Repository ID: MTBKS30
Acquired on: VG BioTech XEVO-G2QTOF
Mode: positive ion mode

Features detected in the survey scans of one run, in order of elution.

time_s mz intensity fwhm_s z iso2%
46 228.965 3.5e2 1 - -
46 526.897 9.1e2 1 - -
46 413.870 5.6e2 1 - -
46 107.000 5.6e2 3 - -
46 498.912 4.9e2 1 - -
46 263.932 4.2e2 3 - -
46 385.873 3.5e2 0 - -
46 451.909 4.8e2 1 - -
46 158.013 3.8e2 1 - -
46 125.987 4.2e2 2 - -
46 315.956 4.1e2 4 - -
46 525.903 6.4e2 1 - -
46 584.900 4.8e2 1 - -
46 527.908 3.4e2 1 - -
47 198.939 5.0e2 2 - -
47 287.961 4.8e2 1 - -
47 146.164 6.3e2 1 - -
47 406.850 3.8e2 1 - -
47 434.847 8.1e2 1 - -
47 324.863 9.2e2 1 - -
47 688.737 4.1e2 1 - -
47 219.984 3.4e2 1 - -
48 604.774 6.6e2 1 1 -
48 406.822 6.4e2 1 - -
48 406.856 3.4e2 1 - -
48 336.845 5.7e2 1 - -
48 658.708 5.3e2 2 - -
48 492.791 3.9e2 1 - -
48 824.650 4.2e2 1 - -
48 742.678 7.8e2 1 - -
48 908.592 5.1e2 1 1 79
48 628.696 5.2e2 0 - -
48 1078.525 4.7e2 1 - -
48 824.633 4.4e2 1 - -
48 826.638 3.7e2 1 - -
48 712.663 8.1e2 0 - -
48 740.678 6.2e2 1 - -
48 740.668 6.1e2 1 - -
48 1188.448 3.7e2 1 1 59
48 1147.456 3.8e2 1 - -
49 962.521 6.3e2 1 - -
49 1020.529 5.8e2 1 1 -
49 1062.515 3.4e2 1 - -
49 210.882 5.5e2 0 - -
49 966.533 4.8e2 1 - -
49 1467.308 3.4e2 1 - -
49 1132.479 8.3e2 1 - -
49 1174.434 6.6e2 1 1 -
49 922.555 5.9e2 1 1 -
49 920.560 5.6e2 1 - -
49 882.574 5.6e2 1 - -
49 293.850 4.9e2 2 - -
49 1134.486 3.6e2 1 - -
49 1089.977 3.4e2 1 - -
49 1090.477 8.2e2 1 - -
49 1215.422 7.0e2 1 - -
49 1260.408 3.5e2 1 - -
49 1130.459 8.1e2 1 1 -
49 1468.296 5.3e2 1 1 -
49 1133.450 5.0e2 1 - -
49 1341.355 3.8e2 2 1 -
49 1006.518 9.4e2 1 - -
49 1005.514 8.1e2 2 - -
49 921.555 6.7e2 2 - -
49 1174.448 5.9e2 1 1 -
49 714.652 4.4e2 2 - -
49 1341.379 3.9e2 1 1 -
49 965.028 3.7e2 1 2 -
49 1384.345 8.5e2 1 - -
49 1089.472 8.2e2 1 - -
49 1049.510 5.7e2 1 - -
49 1470.275 5.6e2 1 1 -
49 1386.333 5.0e2 2 - -
49 630.687 4.5e2 2 - -
49 545.728 4.4e2 2 - -
49 798.618 4.0e2 1 - -
49 1090.984 3.8e2 1 2 -
49 967.514 3.3e2 1 - -
49 1298.381 5.6e2 2 1 -
49 1090.499 5.0e2 1 - -
49 921.574 3.9e2 1 1 -
49 1222.396 3.4e2 1 - -
49 1046.489 9.4e2 1 - -
49 1214.419 7.4e2 1 - -
49 1007.516 6.2e2 1 - -
49 1257.402 5.8e2 0 1 81
49 1300.411 5.2e2 1 1 -
49 924.540 5.2e2 1 1 -
49 1382.344 4.8e2 1 - -
49 712.634 4.7e2 1 - -
49 1050.470 4.1e2 1 - -
49 1429.311 3.5e2 1 1 55
50 1134.446 8.7e2 1 1 -
50 1132.438 8.6e2 1 - -
50 1302.373 7.0e2 1 - -
50 1049.494 6.7e2 2 1 -
50 210.884 5.5e2 1 - -
50 1047.511 5.3e2 1 - -
50 802.567 5.2e2 1 - -
50 966.543 5.2e2 1 - -
